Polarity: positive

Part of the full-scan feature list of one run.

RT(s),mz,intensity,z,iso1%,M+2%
249,808.578,4.6e3,-,-,-
249,988.708,2.3e4,-,-,-
249,810.596,5.6e3,-,-,-
249,932.785,5.4e3,-,-,-
249,936.218,3.9e3,-,-,-
249,992.228,6.9e3,-,-,-
249,991.235,6.6e3,-,-,-
249,990.641,4.7e3,-,-,-
249,933.001,4.2e3,-,-,-
249,937.218,3.9e3,-,-,-
250,375.235,4.9e3,-,-,-
251,393.223,4.2e3,-,-,-
252,213.145,4.4e3,-,-,-
252,856.183,3.7e3,-,-,-
253,487.153,5.2e3,-,-,-
253,357.138,4.4e3,-,-,-
253,493.168,3.7e3,-,-,-
253,266.174,9.4e3,-,-,-
254,261.110,4.9e3,-,-,-
254,272.933,7.1e3,-,-,-
254,782.560,4.8e3,-,-,-
255,126.990,4.0e3,-,-,-
255,307.181,3.6e3,-,-,-
255,758.566,4.0e3,-,-,-
255,852.032,4.0e3,-,-,-
256,929.040,6.6e3,-,-,-
256,237.002,4.8e3,-,-,-
257,479.142,3.0e4,1,18,107
257,439.162,5.2e3,-,-,-
257,292.073,4.9e3,-,-,-
258,398.341,1.3e4,1,26,-
258,202.215,1.0e4,-,-,-
258,290.073,9.6e3,-,-,-
258,851.790,6.6e3,-,-,-
258,292.069,4.9e3,-,-,-
259,353.231,7.5e3,-,-,-
260,282.907,3.5e3,-,-,-
261,262.239,1.4e4,-,-,-
261,199.185,9.9e3,-,-,-
261,272.936,7.7e3,-,-,-
